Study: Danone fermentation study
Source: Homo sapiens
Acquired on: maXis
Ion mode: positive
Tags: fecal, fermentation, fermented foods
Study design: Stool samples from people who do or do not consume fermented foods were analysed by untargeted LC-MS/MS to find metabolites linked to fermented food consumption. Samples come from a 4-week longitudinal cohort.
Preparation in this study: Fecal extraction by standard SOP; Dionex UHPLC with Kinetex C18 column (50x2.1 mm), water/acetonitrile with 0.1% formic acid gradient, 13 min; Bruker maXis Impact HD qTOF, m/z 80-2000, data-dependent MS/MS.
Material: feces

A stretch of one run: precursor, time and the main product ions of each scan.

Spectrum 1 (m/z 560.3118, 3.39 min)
89.0569 11
133.0889 13
149.0561 6
154.0517 6
166.0901 10
188.1208 8
210.1154 6
283.1752 5
325.1913 6
337.1120 10
380.0657 8
549.3243 13
549.8275 14
557.2896 12
557.7977 6
557.8448 13
558.3133 12
560.3111 100

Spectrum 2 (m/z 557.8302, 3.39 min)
89.0590 87
130.0629 38
133.0871 100
144.0759 39
177.1110 68
232.1228 40
254.1463 37
265.1662 43
337.1042 53
351.0615 37
546.8375 51
547.3354 40
549.3257 35
549.3624 47
549.8252 57
550.3049 38
555.1982 40
557.8374 59

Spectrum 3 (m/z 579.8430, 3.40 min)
89.0590 42
133.0845 100
177.1098 18
208.0739 17
254.1353 18
267.1555 40
268.0778 73
276.1548 28
286.0815 28
337.1065 69
338.1165 24
339.1205 20
346.1434 19
568.8434 20
569.8737 22
571.3356 47
577.3721 20
579.8413 43

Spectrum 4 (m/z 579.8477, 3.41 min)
89.0595 100
166.0852 38
177.1139 38
186.9849 28
254.1502 79
267.1561 50
275.0834 29
295.6917 30
298.1622 32
337.1085 37
365.1249 33
366.1364 28
568.8565 51
569.3611 28
571.3320 51
571.8317 58
577.3284 43
579.8482 82

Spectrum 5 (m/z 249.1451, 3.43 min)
79.0242 5
89.0613 5
99.0478 8
105.0343 6
115.0767 5
131.0014 6
152.0416 5
171.0519 6
173.1230 6
200.0872 5
204.0258 7
209.1062 7
210.1317 7
215.0235 5
228.1286 5
232.0267 5
239.1001 4
249.1456 100

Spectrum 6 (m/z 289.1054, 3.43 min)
123.1209 6
125.0939 7
141.0046 8
166.0863 21
175.1448 7
215.9794 7
217.0393 6
221.1111 10
227.0573 9
231.0623 9
231.1555 8
235.0830 9
236.1641 6
243.0298 9
251.2078 6
256.9537 9
287.0618 6
289.1068 100

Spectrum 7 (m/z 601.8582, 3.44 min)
89.0598 31
133.0877 32
177.1111 16
188.1049 37
232.1277 20
238.1137 15
276.1691 21
289.1049 46
290.1051 22
337.0926 25
409.0535 16
410.1201 16
590.8817 30
591.3745 16
593.3434 40
593.8526 46
594.8511 25
601.8585 100

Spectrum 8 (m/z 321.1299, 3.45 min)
81.0678 7
150.1056 7
154.0611 7
179.0045 5
197.0125 11
207.1032 6
223.1557 5
231.1322 6
254.0812 5
254.1037 5
261.0450 5
262.1013 6
263.0470 5
265.9948 5
300.1796 5
315.1013 5
319.2321 6
321.1324 100

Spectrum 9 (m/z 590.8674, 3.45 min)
89.0584 10
133.0870 14
166.0882 7
177.1075 7
188.1052 11
232.1308 5
243.1557 7
254.1430 9
284.1494 5
291.1667 7
343.1186 6
343.1641 100
344.1626 26
345.1687 6
422.1501 4
466.2304 8
467.2436 8
468.1560 4

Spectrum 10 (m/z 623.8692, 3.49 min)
89.0588 18
133.0863 34
177.1102 55
199.0080 17
212.0753 15
221.1425 21
234.1138 16
248.9122 16
316.1110 19
316.6588 16
417.7648 19
479.2810 15
615.3843 25
615.8562 19
616.3650 17
621.8948 18
622.0297 100
623.8679 73

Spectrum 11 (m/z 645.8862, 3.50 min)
133.0850 19
149.0581 53
151.0352 15
154.0980 13
177.1196 40
183.1367 12
210.1194 19
291.1711 12
303.1190 17
331.1576 12
337.1035 100
366.1294 13
395.0018 13
433.0953 12
638.8969 22
643.4019 32
644.2507 12
645.8857 76

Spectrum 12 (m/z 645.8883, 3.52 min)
89.0586 35
127.0739 10
133.0883 10
144.0772 16
149.0613 30
155.1001 18
177.1196 15
320.6825 9
329.1248 16
333.0749 10
337.1057 100
347.1713 10
453.1743 10
555.7265 9
625.6667 13
634.8954 12
637.8651 14
645.8826 20

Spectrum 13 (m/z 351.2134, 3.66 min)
149.0574 4
173.0090 4
177.0709 4
189.0104 4
192.1143 5
198.9688 4
215.0648 5
224.9431 4
251.1697 4
267.1167 5
287.1607 4
292.9788 5
301.0920 4
306.0787 4
332.2212 4
333.1731 6
349.2005 13
351.2156 100

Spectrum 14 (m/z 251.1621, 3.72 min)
127.1078 6
131.0866 5
155.1047 6
167.1074 5
175.0762 6
178.0581 5
180.1101 11
181.1153 5
188.9160 6
199.0649 5
200.0848 8
202.9890 6
209.0576 6
211.1145 6
215.0217 8
227.9561 7
233.1118 6
251.1595 100

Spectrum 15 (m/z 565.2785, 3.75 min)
133.0913 4
146.0919 4
168.1085 5
177.1116 5
199.1290 4
221.1390 5
224.9281 3
243.1492 4
249.1433 4
251.1568 11
267.1523 3
271.1558 4
335.1768 6
337.1046 100
338.1074 22
339.1099 8
387.1566 3
508.4902 4

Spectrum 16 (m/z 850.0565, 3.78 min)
93.0736 3
245.9294 5
248.9104 4
319.9256 5
337.9464 4
339.9395 3
359.9452 7
431.9420 4
543.9551 4
563.9641 4
675.9734 9
676.9791 5
763.6701 4
807.8512 6
808.0060 100
808.9974 18
827.1711 3
850.0476 32

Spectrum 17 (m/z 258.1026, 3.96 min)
105.0333 19
117.0902 9
118.0948 5
145.0695 12
160.9910 9
163.0755 17
164.0786 18
177.0686 5
179.0018 18
191.0612 5
197.0113 36
197.0860 25
206.0896 26
209.0698 7
215.0228 62
240.1299 8
255.0536 6
258.1009 100

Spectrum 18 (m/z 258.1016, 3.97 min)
105.0331 31
106.0371 4
117.0917 5
160.9916 10
163.0751 18
164.0789 21
179.0020 16
191.0597 6
197.0113 40
197.0834 30
206.0883 11
209.0684 11
215.0231 57
216.0279 9
233.0307 6
239.1271 5
240.1292 8
258.1024 100

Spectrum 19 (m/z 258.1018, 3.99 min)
105.0325 18
106.0374 4
117.0907 16
160.9931 5
163.0752 36
164.0766 27
179.0013 14
191.0608 5
197.0119 33
197.0827 16
206.0882 15
209.0662 6
215.0237 45
216.0260 10
233.0308 4
239.1288 10
240.1298 5
258.1029 100

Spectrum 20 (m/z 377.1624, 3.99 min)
105.0329 2
145.0706 3
149.0605 2
179.0035 2
197.0104 5
215.0228 12
258.1015 100
259.1048 6
295.0850 7
296.0851 2
313.0916 3
375.2072 3

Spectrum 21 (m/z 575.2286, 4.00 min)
261.1087 57
262.1112 8
337.1044 100
338.1077 21
339.1099 6
365.1362 3

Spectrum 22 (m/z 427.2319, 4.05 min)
105.0344 7
121.0491 7
124.0852 6
169.0823 7
187.1107 7
191.0602 7
191.1407 11
199.0930 6
221.1222 10
223.0874 9
234.0811 8
267.0718 7
334.6644 8
395.2946 8
399.1314 7
424.3239 9
425.2210 24
427.2277 100

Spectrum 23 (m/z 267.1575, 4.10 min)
77.0420 4
81.0645 4
107.0933 6
109.1024 6
143.0549 3
161.9668 4
164.9482 4
174.0209 3
176.1080 4
190.1257 3
191.1057 4
196.8956 3
197.8887 3
219.0206 5
220.0054 4
251.1424 5
258.0655 5
267.1569 100

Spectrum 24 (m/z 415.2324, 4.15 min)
83.0797 9
125.0954 16
150.0690 10
154.0836 16
158.0802 10
160.9911 8
163.0387 9
189.1112 43
202.1683 15
227.1269 18
238.0706 11
250.1447 11
259.0948 20
261.1143 27
285.0661 11
309.1043 10
384.7736 9
415.2296 100

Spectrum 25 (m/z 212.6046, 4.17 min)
102.0553 8
105.0075 7
105.0326 48
109.1042 18
119.0872 8
135.1159 18
145.0168 10
149.0602 100
150.0438 11
150.0617 23
151.0766 11
161.0849 12
162.0055 8
163.0812 10
173.0134 8
179.0733 7
187.0235 7
205.0318 12

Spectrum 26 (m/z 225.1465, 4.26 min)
105.0307 12
110.1119 12
126.9677 9
141.0901 8
151.0747 9
153.0653 9
156.1005 11
168.1115 9
182.0798 8
184.0981 10
193.0987 16
202.1049 23
202.1408 8
203.1100 28
204.1251 15
207.1385 13
207.2176 10
225.1443 100

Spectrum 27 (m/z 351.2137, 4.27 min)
95.0863 5
130.0622 4
152.0382 5
152.0717 4
179.0314 6
213.1482 4
215.0247 8
247.0119 4
261.0515 4
271.1701 7
283.0257 4
287.1249 9
303.0370 4
304.1618 4
333.2876 4
334.2968 4
349.1982 14
351.2164 100

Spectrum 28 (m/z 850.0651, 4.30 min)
232.9004 4
245.9297 6
285.0535 5
297.9319 4
317.9353 5
319.9236 5
320.9160 4
385.2376 4
412.1390 4
543.9551 10
556.2794 3
656.9745 5
675.9766 6
676.9989 5
800.3943 3
808.0006 100
808.8654 6
809.0083 24

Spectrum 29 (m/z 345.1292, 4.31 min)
105.0324 20
109.0987 7
113.0942 7
135.0377 8
139.0348 8
149.0612 22
163.0747 100
179.0700 36
185.0836 7
210.0884 8
211.1329 18
215.0247 8
249.1286 9
294.2198 7
297.1268 7
328.1620 11
340.2496 7
343.1506 9

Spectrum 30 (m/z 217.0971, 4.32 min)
105.0321 12
136.9278 7
139.0378 3
149.9691 4
151.9476 3
156.9413 3
160.0292 3
163.0955 3
172.9521 3
179.0033 3
189.0964 3
192.0006 3
194.0697 4
195.0550 6
204.0255 5
205.1206 3
215.0259 5
217.0999 100

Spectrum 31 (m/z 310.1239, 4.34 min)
93.0724 4
100.0215 68
116.0172 52
118.0142 8
118.0320 45
151.1107 5
166.9557 100
184.9680 29
197.9999 8
223.0205 37
247.2279 5
254.0577 31
255.0682 10
275.1921 6
279.0834 16
293.2143 8
308.1729 5
310.1257 36

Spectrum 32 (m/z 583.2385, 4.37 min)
117.0641 11
171.0858 9
201.1248 10
249.1070 8
267.1275 11
267.1544 9
343.1468 12
393.2102 10
403.1718 20
418.7603 8
463.1976 12
481.2844 9
523.2182 13
527.3063 11
560.1609 8
581.2921 14
581.3424 13
583.2393 100

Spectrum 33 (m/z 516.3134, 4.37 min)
129.0714 5
156.0929 6
171.1149 41
172.1244 7
247.1302 8
261.1089 4
262.1544 5
279.1594 5
284.9455 4
312.2160 4
460.1902 4
470.0007 4
480.2894 42
481.2904 34
498.2986 27
499.2468 5
499.3135 11
516.3112 100

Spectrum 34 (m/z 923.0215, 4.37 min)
245.9367 8
247.9330 17
319.9348 8
321.9296 13
339.9409 5
341.9336 6
431.9455 6
433.9403 6
453.9459 11
543.9590 7
545.9513 9
563.9661 6
565.9625 18
677.9761 47
678.9738 9
789.9910 64
790.9913 11
923.0138 100

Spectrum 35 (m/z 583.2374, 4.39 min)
147.1165 7
202.1224 10
287.1388 7
299.1393 7
347.0071 8
389.0078 7
403.1696 16
426.2076 7
458.0916 7
463.2047 19
465.1813 7
507.2177 10
523.2112 15
525.2172 9
558.3007 7
580.2714 9
580.3432 8
583.2308 100

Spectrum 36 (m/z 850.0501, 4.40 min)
149.0578 6
230.9275 4
245.9365 7
319.0797 4
359.9496 5
411.9450 5
451.9501 5
509.9820 4
546.3042 4
563.9573 10
655.9847 8
675.9816 20
680.6603 4
694.0067 4
718.2311 4
807.9975 100
809.0048 23
850.0563 31

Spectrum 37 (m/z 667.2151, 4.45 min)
337.1048 49
338.1120 7
353.0995 100
354.1036 21
355.1046 3

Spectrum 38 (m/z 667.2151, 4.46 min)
337.1041 48
338.1082 13
353.1006 100
354.1033 23
355.1068 4

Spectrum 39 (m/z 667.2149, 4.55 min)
143.0701 2
209.1323 4
261.1082 2
335.0911 2
335.1833 3
335.2150 8
336.2299 4
337.1055 100
338.1080 26
339.1090 3
353.0557 6
353.0993 92
354.1032 26
549.2281 2
609.2468 4
665.0651 2

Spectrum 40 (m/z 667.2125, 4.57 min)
95.0503 7
169.1035 5
227.1475 5
287.1630 7
335.1875 9
335.2094 6
337.1052 100
338.1098 22
339.1143 5
347.1856 5
353.0587 6
353.0997 50
354.1047 11
426.2919 5
429.1950 5
549.2334 8
609.2407 8
610.2701 5

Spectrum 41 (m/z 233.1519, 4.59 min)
84.9590 8
105.0279 11
155.0703 12
155.0876 9
160.9885 9
178.0726 9
183.0398 10
184.0836 12
188.0347 8
191.1396 10
197.0143 15
197.0813 9
197.1209 15
201.1030 10
202.0717 14
216.0247 13
217.0889 8
233.1519 100

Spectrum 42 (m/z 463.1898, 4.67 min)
118.9200 5
135.1188 5
161.1022 6
180.0984 5
227.1235 5
245.1207 9
305.1290 5
308.2188 5
312.1687 6
341.1386 5
347.1084 13
369.0776 5
392.2625 5
399.1287 5
401.1950 6
460.3621 5
461.3275 5
463.1938 100

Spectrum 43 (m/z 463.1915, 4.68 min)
129.0511 5
197.0091 5
217.0257 7
233.0797 7
243.0821 5
252.1008 6
273.1410 7
274.1876 7
289.2490 5
346.1580 5
347.1157 14
374.6635 6
377.9615 5
416.2274 5
423.1519 5
432.2694 6
461.2766 13
463.1928 100

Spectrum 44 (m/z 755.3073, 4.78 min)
161.0968 7
183.1290 4
187.1463 5
216.1114 5
273.0213 4
295.8047 5
347.9962 5
477.2111 5
575.2397 5
606.6525 5
635.2550 5
636.2776 5
695.2884 13
697.2778 5
711.9561 21
712.9519 9
713.9467 12
755.3138 100

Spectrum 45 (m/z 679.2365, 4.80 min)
95.0528 4
120.8590 4
157.0273 3
164.0633 4
198.1164 4
232.8830 4
337.1024 45
338.1033 7
339.1074 5
365.1375 100
366.1028 6
366.1352 29
367.1444 7
383.1553 3
391.2737 4
419.2303 4
594.1661 4
677.4131 4

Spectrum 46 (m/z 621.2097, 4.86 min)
136.1179 3
136.8982 4
149.0211 5
150.0587 4
193.1282 4
241.0781 3
303.1273 4
306.1848 4
307.0410 4
307.0940 100
308.0982 24
316.9980 4
337.1050 26
338.1097 10
409.3489 4
450.0460 4
520.1777 3
576.7577 3

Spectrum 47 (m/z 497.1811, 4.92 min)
158.0895 6
209.1047 6
229.1942 5
233.0776 11
234.0752 6
253.1320 11
255.0885 6
261.1071 11
305.9813 7
322.1801 5
377.9310 5
381.0977 6
400.0569 5
404.1893 7
430.0235 7
454.0224 6
495.2145 7
497.1799 100

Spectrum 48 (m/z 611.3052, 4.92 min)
214.1399 12
229.0848 10
337.0723 18
337.1065 24
350.7308 10
365.1398 17
365.1641 11
402.7603 11
404.6765 10
423.2041 14
437.2070 12
474.2296 12
479.7996 11
537.5692 16
572.3662 9
590.3087 9
609.3250 16
611.3098 100

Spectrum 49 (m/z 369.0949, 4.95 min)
119.0786 7
124.0081 8
135.0197 9
149.0610 24
153.0314 7
168.1513 8
173.1266 6
197.0166 8
209.1174 10
217.0460 100
218.0438 8
235.0593 6
291.1146 7
301.0908 7
314.1952 7
325.1200 7
367.2507 15
369.0996 62

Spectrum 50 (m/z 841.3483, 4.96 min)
130.0814 4
172.9505 4
225.1238 5
237.1385 4
279.1743 5
339.1937 7
357.1998 4
399.2205 4
405.0868 4
481.2212 4
601.2760 4
623.2684 4
661.2769 4
721.2980 13
760.3521 4
781.3222 19
782.3246 10
841.3499 100

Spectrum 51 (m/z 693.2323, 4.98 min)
105.0721 7
149.0699 7
183.1068 8
212.1174 7
233.1291 8
239.9111 7
257.1213 7
259.1090 7
267.1514 6
282.1274 10
337.1045 100
338.1094 24
366.1296 9
379.1091 22
381.1472 11
517.0933 7
541.6142 8
645.6003 7

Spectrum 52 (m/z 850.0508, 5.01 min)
175.9840 5
183.0840 3
233.0894 3
251.1158 3
340.9347 4
391.0941 4
411.9411 4
543.9573 4
609.3372 4
655.9655 6
675.9818 17
694.9851 3
695.9722 5
789.0210 3
808.0035 100
808.9965 16
810.0302 7
850.0432 34

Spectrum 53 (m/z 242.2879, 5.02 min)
85.1024 100
105.0334 84
111.0740 89
148.0096 73
153.0551 62
154.9499 76
177.1618 68
177.9842 59
183.1040 54
193.0033 54
195.0106 78
195.1032 70
218.1289 89
221.1164 62
223.1674 57
225.0752 59
230.0598 59
239.0462 70

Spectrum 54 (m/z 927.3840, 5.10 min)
185.9498 4
247.9270 4
321.9261 3
365.2068 5
565.9613 5
566.9633 4
567.2646 4
677.9739 7
678.9818 9
790.9935 13
807.3596 7
867.3648 7
868.3679 6
922.0190 5
923.0143 100
924.0164 39
925.0182 12
927.3856 33

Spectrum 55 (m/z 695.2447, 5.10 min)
165.1351 3
176.9499 2
180.0704 2
257.0009 2
321.1429 2
337.1054 38
338.1038 4
381.0547 3
381.1321 100
382.1349 17
383.2187 2
476.2329 3
477.0718 2
586.7610 2
637.3478 2
659.4926 3
669.3264 2
692.4094 2

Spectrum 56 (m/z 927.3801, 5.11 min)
221.1355 5
245.9376 5
247.9304 5
319.9303 4
321.9383 8
565.9741 4
677.9824 7
678.9767 6
790.9956 11
791.9980 4
807.3417 6
867.3546 6
868.3789 6
922.0101 6
923.0156 100
924.0129 42
924.9982 6
927.3860 46

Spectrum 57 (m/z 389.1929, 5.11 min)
86.0927 6
111.0844 5
161.1374 7
167.0301 6
217.1927 6
233.0781 24
278.1869 6
284.1562 7
287.1695 6
310.8319 5
341.0223 6
341.0995 6
348.1067 6
349.3244 7
379.2031 6
387.2177 12
387.2638 7
389.1956 100

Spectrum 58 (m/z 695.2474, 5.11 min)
157.8829 3
274.7493 3
284.0313 3
337.1023 20
339.1129 4
347.6844 3
365.1393 3
380.0104 2
381.0893 6
381.1312 100
381.1930 3
382.1298 11
431.6986 3
511.4850 2
527.2717 2
692.4420 3
693.4413 5
693.4766 3

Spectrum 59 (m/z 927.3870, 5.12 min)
167.0867 5
247.9294 8
321.9372 5
322.9314 6
565.9571 6
567.2572 5
627.2802 6
677.9719 7
678.9798 11
790.9888 12
807.3349 4
867.3688 12
868.3535 5
922.8280 4
923.0172 100
924.0142 50
924.9967 9
927.3829 66

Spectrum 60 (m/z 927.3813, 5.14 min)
209.1303 4
229.9238 4
247.9285 8
248.9209 4
321.9285 5
451.9658 5
566.9604 5
677.9762 5
678.9885 3
747.3238 3
790.9847 9
808.3477 3
867.3644 7
868.3746 4
923.0112 100
924.0117 33
925.0253 6
927.3843 45
